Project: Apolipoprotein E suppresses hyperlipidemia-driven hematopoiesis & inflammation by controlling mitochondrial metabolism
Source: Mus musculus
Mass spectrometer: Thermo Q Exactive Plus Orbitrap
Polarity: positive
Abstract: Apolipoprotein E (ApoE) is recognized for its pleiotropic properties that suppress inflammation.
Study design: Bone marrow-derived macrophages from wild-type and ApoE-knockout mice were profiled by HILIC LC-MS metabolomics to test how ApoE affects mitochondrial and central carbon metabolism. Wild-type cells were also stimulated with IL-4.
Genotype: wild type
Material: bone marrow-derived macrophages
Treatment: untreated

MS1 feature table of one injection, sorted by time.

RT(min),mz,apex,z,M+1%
12.60,344.2276,6.6e4,-,-
12.60,259.9513,6.4e4,-,-
12.60,274.9592,6.3e4,-,-
12.60,226.1073,5.9e4,-,-
12.60,157.0972,5.6e4,-,-
12.63,133.0278,9.0e5,-,-
12.63,248.0218,4.5e5,-,-
12.63,235.9504,2.6e5,-,-
12.63,153.9571,2.0e5,-,-
12.63,180.0880,2.0e5,-,-
12.63,160.0605,1.3e5,-,-
12.63,230.9953,1.1e5,-,-
12.63,189.0579,7.1e4,-,-
12.63,300.2016,7.0e4,-,-
12.63,204.1231,5.9e4,-,-
12.66,473.9231,3.1e5,-,-
12.66,451.9416,1.7e5,-,-
12.66,312.1553,1.7e5,-,-
12.66,428.1761,1.3e5,-,-
12.66,364.1419,1.3e5,-,-
12.66,260.1607,9.6e4,-,-
12.66,328.1390,7.2e4,-,-
12.66,344.1335,6.5e4,-,-
12.66,174.1489,6.4e4,-,-
12.66,213.1232,5.9e4,-,-
12.66,129.0547,5.9e4,-,-
12.68,353.9740,1.8e6,1,4
12.68,212.0391,1.8e6,-,-
12.68,258.1102,1.6e6,1,8
12.68,290.0203,1.1e6,-,-
12.68,175.1078,6.4e5,-,-
12.68,312.0023,5.4e5,-,-
12.68,190.1073,5.1e5,-,-
12.68,369.9480,4.8e5,-,-
12.68,331.9922,4.7e5,-,-
12.68,280.1390,3.8e5,-,-
12.68,308.0910,2.8e5,-,-
12.68,278.1055,2.6e5,-,-
12.68,270.0963,1.8e5,-,-
12.68,439.1557,1.6e5,-,-
12.68,238.0921,1.5e5,-,-
12.68,489.8976,1.4e5,-,-
12.68,275.9914,1.2e5,-,-
12.68,190.1437,1.1e5,-,-
12.68,208.1182,1.0e5,-,-
12.68,187.0576,1.0e5,-,-
12.68,198.0528,1.0e5,-,-
12.68,308.1158,9.1e4,-,-
12.68,84.0574,8.7e4,-,-
12.68,208.1544,6.5e4,-,-
12.68,297.9731,6.3e4,-,-
12.71,447.0673,8.2e5,1,15
12.71,136.0482,5.9e5,-,-
12.71,565.0095,3.9e5,-,-
12.71,231.9885,3.0e5,-,-
12.71,375.9558,2.7e5,-,-
12.71,275.0517,2.4e5,-,-
12.71,133.0739,2.2e5,-,-
12.71,248.0878,1.9e5,-,-
12.71,235.0220,1.7e5,-,-
12.71,194.0323,1.6e5,-,-
12.71,195.0168,1.6e5,-,-
12.71,397.1449,1.5e5,-,-
12.71,543.0283,1.4e5,-,-
12.71,391.9298,1.2e5,-,-
12.71,389.9819,7.2e4,-,-
12.71,522.2028,6.9e4,-,-
12.71,324.1471,6.5e4,-,-
12.71,300.2167,6.2e4,-,-
12.74,118.0863,1.8e6,-,-
12.74,156.0767,1.3e6,1,6
12.74,213.0403,9.0e5,-,-
12.74,212.0348,7.2e5,-,-
12.74,367.0775,4.8e5,-,-
12.74,634.1133,4.0e5,-,-
12.74,191.0663,3.3e5,-,-
12.74,656.0955,3.2e5,-,-
12.74,279.6860,2.9e5,2,46
12.74,212.0294,2.7e5,-,-
12.74,301.1869,2.3e5,-,-
12.74,170.0924,2.2e5,-,-
12.74,461.0350,2.1e5,-,-
12.74,212.0265,1.7e5,-,-
12.74,469.0494,1.6e5,-,-
12.74,212.1540,1.4e5,-,-
12.74,334.1369,1.4e5,-,-
12.74,234.0127,1.3e5,-,-
12.74,296.1160,1.2e5,-,-
12.74,247.1401,1.2e5,-,-
12.74,314.1707,6.3e4,-,-
12.77,256.0070,1.4e6,-,-
12.77,247.1666,8.4e5,1,16
12.77,359.1243,7.8e5,1,15
12.77,253.9703,6.0e5,-,-
12.77,288.0873,4.1e5,-,-
12.77,467.0426,3.5e5,-,-
12.77,375.0980,3.1e5,-,-
12.77,430.1614,2.6e5,-,-
12.77,389.0595,2.4e5,-,-
12.77,402.0979,2.1e5,-,-
12.77,277.9887,2.0e5,-,-
12.77,338.0098,1.8e5,-,-
12.77,115.0696,1.6e5,-,-
12.77,489.0245,1.4e5,-,-
12.77,304.0611,1.4e5,-,-
12.77,211.9305,1.3e5,-,-
12.77,446.1350,1.2e5,-,-
12.77,154.0587,1.2e5,-,-
12.77,221.0033,1.1e5,-,-
12.77,457.1609,9.7e4,-,-
12.77,271.9807,9.6e4,-,-
12.77,259.9785,9.4e4,-,-
12.77,291.0166,9.1e4,-,-
12.77,332.0020,8.8e4,-,-
12.77,210.0739,7.3e4,-,-
12.77,326.1081,6.2e4,-,-
12.77,435.1794,5.8e4,-,-
12.77,139.0867,5.8e4,-,-
12.80,178.0240,1.7e6,-,-
12.80,257.1972,4.2e5,-,-
12.80,157.1699,3.7e5,-,-
12.80,193.9980,2.3e5,-,-
12.80,246.1812,1.5e5,-,-
12.80,215.9799,1.4e5,-,-
12.80,313.9652,1.2e5,-,-
12.80,353.9838,1.2e5,-,-
12.80,778.0954,1.1e5,-,-
12.80,228.0218,7.7e4,-,-
12.80,198.1727,7.7e4,-,-
12.80,187.1553,7.7e4,-,-
12.82,219.0504,2.9e5,-,-
12.82,204.9676,8.4e4,-,-
12.82,393.2092,7.0e4,-,-
12.85,268.9984,1.3e6,1,7
12.85,202.9693,1.2e6,-,-
12.85,589.0438,8.5e5,1,15
12.85,200.0059,5.8e5,-,-
12.85,422.0357,3.1e5,-,-
12.85,405.0090,3.0e5,-,-
12.85,611.0250,3.0e5,1,18
12.85,153.0634,1.7e5,-,-
12.85,351.0014,1.2e5,-,-
12.85,605.0181,1.2e5,-,-
12.85,221.9880,1.2e5,-,-
12.85,226.9878,9.9e4,-,-
12.85,626.9987,9.0e4,-,-
12.85,151.0841,8.5e4,-,-
12.85,426.9882,6.6e4,-,-
12.85,567.0619,6.3e4,-,-
12.85,244.9541,5.6e4,-,-
12.88,222.0049,7.0e5,-,-
12.88,164.9301,1.6e5,-,-
12.88,218.9432,1.5e5,-,-
12.88,183.9745,1.4e5,-,-
12.88,82.9449,1.3e5,-,-
12.88,64.0177,1.1e5,-,-
12.88,633.0066,1.0e5,-,-
12.88,162.9508,7.5e4,-,-
12.88,368.0222,5.9e4,-,-
12.88,104.9967,5.7e4,-,-
12.88,359.0309,5.7e4,-,-
12.91,391.0658,1.1e6,1,12
12.91,353.0265,9.3e5,1,9
12.91,315.0672,7.2e5,1,17
12.91,372.0711,5.4e5,1,15
12.91,324.0589,5.1e5,1,10
12.91,80.9479,4.2e5,-,-
12.91,291.0821,3.1e5,-,-
12.91,413.0476,3.0e5,-,-
12.91,375.0084,1.9e5,-,-
12.91,337.0491,1.8e5,-,-
12.91,313.0640,1.6e5,-,-
12.91,346.0407,1.5e5,-,-
12.91,435.0296,1.4e5,-,-
12.91,344.9842,1.2e5,-,-
12.91,390.0816,1.1e5,-,-
12.91,369.0002,1.1e5,-,-
12.91,350.0152,9.1e4,-,-
12.91,429.0228,7.8e4,-,-
12.91,457.0117,5.8e4,-,-
12.94,128.9535,5.5e5,-,-
12.94,142.9481,4.1e5,-,-
12.94,284.9723,3.3e5,-,-
12.94,144.9275,2.2e5,-,-
12.94,62.9820,1.4e5,-,-
12.94,206.9875,7.6e4,-,-
12.94,278.9554,6.0e4,-,-
12.97,262.9817,2.9e5,-,-
12.97,158.9221,1.4e5,-,-
12.97,241.0312,1.2e5,-,-
12.97,106.9716,1.0e5,-,-
12.97,251.0322,8.3e4,-,-
12.99,238.0381,1.5e5,-,-
12.99,472.0637,8.2e4,-,-
13.02,84.0573,6.7e4,-,-
13.05,142.0201,2.7e5,-,-
13.05,142.0171,1.3e5,-,-
13.05,243.9489,1.2e5,-,-
13.05,375.0437,1.1e5,-,-
13.05,305.9487,9.1e4,-,-
13.08,158.1652,9.6e5,-,-
13.08,327.0090,8.4e5,-,-
13.08,207.9721,5.5e5,-,-
13.08,142.0207,4.0e5,-,-
13.08,348.9907,3.2e5,-,-
13.08,223.9461,2.0e5,-,-
13.08,283.9669,2.0e5,-,-
13.08,161.9927,1.9e5,-,-
13.08,353.0618,1.9e5,-,-
13.08,145.0970,1.3e5,-,-
13.08,267.9933,1.3e5,-,-
13.08,297.0608,1.3e5,-,-
13.08,749.2799,9.3e4,-,-
13.08,203.9622,9.0e4,-,-
13.08,771.2605,7.8e4,-,-
13.08,142.0452,7.7e4,-,-
13.08,319.0428,7.6e4,-,-
13.08,289.9749,7.1e4,-,-
13.08,241.9855,5.7e4,-,-
13.11,446.0462,5.2e5,-,-
13.11,143.0236,2.5e5,-,-
13.11,227.0167,1.9e5,-,-
13.11,631.1483,1.9e5,-,-
13.11,364.0650,1.6e5,-,-
13.11,281.0209,1.4e5,-,-
13.11,166.0126,9.6e4,-,-
13.11,498.2195,8.4e4,-,-
13.11,164.0010,8.2e4,-,-
13.11,124.9375,8.2e4,-,-
13.14,143.0297,1.6e6,-,-
13.14,179.9822,1.4e6,-,-
13.14,142.0310,3.7e5,-,-
13.14,321.0010,2.0e5,-,-
13.14,342.9830,1.9e5,-,-
13.14,220.0036,1.1e5,-,-
13.14,587.0650,1.1e5,-,-
13.14,142.0066,1.0e5,-,-
13.14,265.0434,9.2e4,-,-
13.14,439.1555,8.7e4,-,-
13.14,261.9766,7.2e4,-,-
13.14,142.0389,5.8e4,-,-
13.16,201.9642,1.2e6,-,-
13.16,424.0642,8.0e5,1,6
13.16,450.0184,5.4e5,1,12
13.16,142.0208,4.9e5,-,-
13.16,569.0550,3.5e5,1,16
13.16,468.0281,2.4e5,-,-
13.16,142.0339,1.8e5,-,-
13.16,591.0375,1.7e5,-,-
13.16,397.1020,1.5e5,-,-
13.16,364.9649,1.4e5,-,-
13.16,565.0827,1.3e5,-,-
13.16,142.0865,1.3e5,-,-
13.16,181.9804,1.2e5,-,-
13.16,609.0471,8.1e4,-,-
13.16,710.0729,7.7e4,-,-
13.16,444.0313,7.3e4,-,-
13.16,142.0472,7.0e4,-,-
13.16,732.0548,6.3e4,-,-
13.16,262.0264,5.9e4,-,-
13.16,165.0053,5.7e4,-,-
13.19,337.1715,5.6e5,-,-
13.19,590.0889,2.0e5,1,19
13.19,141.9652,1.1e5,-,-
13.19,171.1856,1.0e5,-,-
13.19,214.0473,8.9e4,-,-
13.22,217.9381,8.6e4,-,-
13.25,192.0502,5.6e5,1,7
13.25,472.0003,1.3e5,-,-
13.25,400.1445,7.4e4,-,-
13.25,278.0635,5.6e4,-,-
13.28,173.0783,8.0e4,-,-
13.28,84.0573,7.0e4,-,-
13.28,225.1319,6.4e4,-,-
13.30,277.1031,2.6e5,-,-
13.30,133.1335,1.1e5,-,-
13.30,465.9926,9.7e4,-,-
13.30,105.0461,7.4e4,-,-
13.30,398.1291,6.3e4,-,-
13.30,104.9957,6.0e4,-,-
13.33,299.0846,6.0e4,-,-
13.36,204.1536,5.6e5,-,-
13.36,164.0740,1.4e5,-,-
13.36,204.1474,8.0e4,-,-
13.36,425.1383,6.2e4,-,-
13.36,261.0370,5.7e4,-,-
13.42,165.0136,1.2e5,-,-
13.42,223.0746,1.1e5,-,-
13.42,220.0094,8.8e4,-,-
13.42,433.1216,7.4e4,-,-
13.44,198.0275,4.0e5,-,-
13.44,320.1086,8.3e4,-,-
13.44,464.2348,6.7e4,-,-
13.47,340.0807,2.1e5,-,-
13.47,219.1339,1.0e5,-,-
13.50,263.0875,8.6e5,1,9
13.50,285.0693,1.8e5,-,-
13.50,247.0039,1.4e5,-,-
13.50,303.0475,7.3e4,-,-
13.50,426.1541,6.8e4,-,-
13.50,467.0801,6.6e4,-,-
13.50,245.0767,6.1e4,-,-
13.53,159.1684,8.5e4,-,-
13.53,445.0980,7.3e4,-,-
13.56,326.0609,5.3e5,1,8
13.56,252.9722,2.9e5,-,-
13.56,258.9802,1.3e5,-,-
13.56,142.0219,1.1e5,-,-
13.56,342.0348,1.1e5,-,-
13.56,286.0683,8.8e4,-,-
13.56,378.0171,8.7e4,-,-
13.56,275.0249,8.5e4,-,-
13.59,236.9982,6.8e5,-,-
13.59,399.1442,4.2e5,1,15
13.59,316.0513,2.0e5,1,17
13.59,295.1498,1.5e5,-,-
13.59,297.0067,1.2e5,-,-
13.59,331.0069,1.1e5,-,-
13.59,348.0428,1.1e5,-,-
13.59,199.1442,1.1e5,-,-
13.59,274.9539,8.7e4,-,-
13.59,205.1183,8.6e4,-,-
13.59,360.0585,6.4e4,-,-
13.62,298.1373,6.5e5,1,12
13.62,271.0538,2.5e5,-,-
13.62,186.0162,2.2e5,-,-
13.62,338.0762,2.1e5,-,-
13.62,314.1113,1.1e5,-,-
13.62,320.1190,9.2e4,-,-
13.65,249.0718,1.8e6,1,8
13.65,291.1299,1.3e5,-,-
13.65,293.0356,1.0e5,-,-
13.70,309.1655,5.1e5,-,-
13.70,331.1474,6.3e4,-,-
13.73,422.0358,3.3e5,-,-
13.73,426.9912,1.1e5,-,-
13.73,438.2079,9.2e4,-,-
13.73,184.0610,6.7e4,-,-
13.76,532.1872,1.3e5,-,-
13.79,323.1810,1.1e5,-,-
13.79,306.0931,6.6e4,-,-
13.82,325.0922,3.4e5,-,-
13.82,184.0649,3.3e5,-,-
13.82,347.0742,2.3e5,-,-
13.82,184.0631,1.6e5,-,-
13.82,357.1224,1.3e5,-,-
13.82,369.0561,1.1e5,-,-
13.82,326.0137,8.3e4,-,-
13.82,278.0635,7.3e4,-,-
13.82,206.0451,6.6e4,-,-
13.82,84.0574,6.2e4,-,-
13.84,228.0372,4.9e5,-,-
13.84,367.1391,3.9e5,1,14
13.84,288.0583,3.9e5,-,-
13.84,244.0112,2.2e5,-,-
13.84,264.0139,1.7e5,-,-
13.84,389.1212,1.4e5,-,-
13.84,284.0324,1.2e5,-,-
13.84,279.9877,7.9e4,-,-
13.84,124.9998,7.2e4,-,-
13.84,262.0507,7.0e4,-,-
13.84,323.0678,6.6e4,-,-
13.84,266.0109,6.0e4,-,-
13.87,612.1264,1.8e5,-,-
13.87,185.0707,1.5e5,-,-
13.87,310.0401,1.3e5,-,-
13.87,304.0320,1.1e5,-,-
13.87,183.9833,6.8e4,-,-
13.90,184.0801,2.0e5,-,-
13.99,606.0840,2.0e5,-,-
13.99,291.6398,6.4e4,-,-
14.04,290.1461,1.7e5,-,-
14.04,83.0633,5.8e4,-,-
14.04,261.0371,5.7e4,-,-
14.10,433.1216,9.3e4,-,-
14.13,160.9015,6.4e4,-,-
14.16,149.1285,4.9e5,1,8
14.16,599.1862,3.3e5,1,25
14.16,262.1400,2.1e5,-,-
14.16,621.1673,8.0e4,-,-
14.19,122.9455,6.6e4,-,-
14.25,404.0252,1.5e5,-,-
14.25,466.1124,6.4e4,-,-
14.27,427.0949,1.4e6,1,14
14.27,449.0771,2.7e5,-,-
14.27,471.0590,6.6e4,-,-
14.30,598.0675,3.4e5,1,18
14.30,78.9557,1.7e5,-,-
14.30,603.0229,1.1e5,-,-
14.39,101.0710,1.3e6,-,-
14.39,124.0870,3.3e5,-,-
14.39,175.1077,3.0e5,-,-
14.39,344.1134,6.5e4,-,-
14.39,301.1522,6.3e4,-,-
14.42,189.1346,1.0e6,1,7
14.42,205.1546,4.8e5,1,9
14.42,175.1093,4.1e5,-,-
14.42,422.1950,2.9e5,1,25
14.42,375.2235,1.9e5,-,-
14.42,649.0211,1.4e5,-,-
